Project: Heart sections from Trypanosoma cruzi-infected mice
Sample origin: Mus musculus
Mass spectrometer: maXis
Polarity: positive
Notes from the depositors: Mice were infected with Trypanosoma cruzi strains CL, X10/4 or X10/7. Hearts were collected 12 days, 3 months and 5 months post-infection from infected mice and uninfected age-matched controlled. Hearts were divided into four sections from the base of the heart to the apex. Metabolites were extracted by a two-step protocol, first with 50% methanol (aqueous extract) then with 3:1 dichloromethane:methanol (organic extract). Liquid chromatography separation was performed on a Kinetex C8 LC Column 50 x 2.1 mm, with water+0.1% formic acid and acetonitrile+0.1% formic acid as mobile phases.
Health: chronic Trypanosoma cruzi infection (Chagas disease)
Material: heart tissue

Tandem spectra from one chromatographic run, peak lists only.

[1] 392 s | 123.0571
Ion m/z | 78.035 | 79.035 | 80.051 | 80.932 | 90.953 | 96.046 | 105.050 | 106.071 | 113.963 | 117.958 | 123.058
Rel. Int. | 144 | 11 | 731 | 11 | 14 | 282 | 24 | 10 | 7 | 11 | 999

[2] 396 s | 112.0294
Ion m/z | 84.019 | 84.059 | 88.001 | 89.952 | 90.948 | 93.023 | 97.012 | 97.994 | 98.010 | 98.976 | 99.024 | 99.860 | 100.948 | 106.016 | 107.014 | 108.953
Rel. Int. | 168 | 61 | 139 | 64 | 361 | 390 | 487 | 97 | 480 | 81 | 122 | 52 | 113 | 999 | 342 | 71

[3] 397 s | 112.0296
Ion m/z | 80.014 | 84.018 | 88.007 | 89.008 | 89.038 | 89.955 | 90.950 | 93.022 | 97.012 | 98.010 | 98.978 | 99.011 | 102.945 | 106.018 | 106.985 | 107.015 | 108.015
Rel. Int. | 166 | 549 | 372 | 144 | 122 | 88 | 247 | 682 | 999 | 726 | 111 | 111 | 118 | 586 | 144 | 616 | 203

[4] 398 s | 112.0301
Ion m/z | 75.013 | 79.000 | 82.981 | 84.020 | 84.047 | 86.020 | 88.009 | 88.954 | 89.004 | 90.949 | 93.022 | 97.013 | 98.009 | 99.008 | 104.951 | 106.018 | 107.016 | 108.018
Rel. Int. | 73 | 78 | 87 | 109 | 100 | 131 | 148 | 64 | 106 | 310 | 282 | 999 | 109 | 78 | 73 | 550 | 734 | 142

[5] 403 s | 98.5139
Ion m/z | 84.003 | 87.007 | 90.949 | 96.010
Rel. Int. | 442 | 999 | 281 | 367

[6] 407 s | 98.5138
Ion m/z | 78.000 | 84.005 | 86.008 | 87.006 | 87.949 | 88.024 | 90.947 | 94.011 | 96.010
Rel. Int. | 104 | 173 | 159 | 999 | 124 | 145 | 529 | 159 | 785

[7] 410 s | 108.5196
Ion m/z | 84.001 | 86.007 | 87.006 | 87.112 | 88.039 | 88.952 | 90.949 | 93.021 | 94.005 | 95.011 | 96.011 | 97.006 | 99.951 | 102.958 | 105.016
Rel. Int. | 196 | 220 | 870 | 114 | 36 | 69 | 135 | 120 | 135 | 463 | 999 | 132 | 247 | 99 | 153

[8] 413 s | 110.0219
Ion m/z | 78.002 | 84.004 | 86.009 | 86.915 | 87.006 | 87.113 | 88.952 | 90.949 | 91.978 | 95.015 | 96.011 | 97.013 | 99.950 | 102.954 | 105.016 | 105.097
Rel. Int. | 91 | 31 | 20 | 10 | 819 | 15 | 47 | 197 | 20 | 42 | 999 | 69 | 202 | 13 | 65 | 11

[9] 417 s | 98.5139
Ion m/z | 74.938 | 74.953 | 74.999 | 77.003 | 78.000 | 81.938 | 84.008 | 86.009 | 87.005 | 88.006 | 88.953 | 89.940 | 90.949 | 95.014 | 95.950 | 96.011
Rel. Int. | 32 | 36 | 41 | 22 | 81 | 22 | 65 | 77 | 779 | 59 | 27 | 58 | 470 | 50 | 16 | 999

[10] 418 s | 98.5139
Ion m/z | 84.003 | 84.910 | 86.009 | 87.006 | 88.007 | 89.968 | 90.950 | 94.945 | 95.013 | 96.011
Rel. Int. | 40 | 21 | 34 | 999 | 37 | 31 | 536 | 28 | 69 | 822

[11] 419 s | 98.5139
Ion m/z | 78.000 | 79.945 | 81.941 | 84.004 | 86.953 | 87.007 | 88.005 | 90.949 | 91.948 | 96.011 | 97.012
Rel. Int. | 50 | 34 | 20 | 64 | 33 | 608 | 32 | 454 | 54 | 999 | 60

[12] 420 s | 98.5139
Ion m/z | 78.000 | 84.006 | 87.006 | 87.037 | 88.954 | 90.949 | 93.907 | 96.011 | 96.990
Rel. Int. | 73 | 58 | 887 | 40 | 47 | 873 | 25 | 999 | 32

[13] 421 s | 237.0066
Ion m/z | 82.077 | 89.942 | 90.950 | 91.950 | 98.975 | 102.952 | 115.959 | 116.964 | 125.971 | 128.065 | 132.964 | 133.967 | 135.970 | 151.977 | 154.969 | 164.987 | 180.902 | 190.879 | 198.897 | 203.935 | 216.928 | 226.893
Rel. Int. | 94 | 140 | 310 | 73 | 80 | 80 | 94 | 154 | 87 | 83 | 122 | 181 | 140 | 110 | 94 | 999 | 83 | 147 | 152 | 80 | 80 | 85
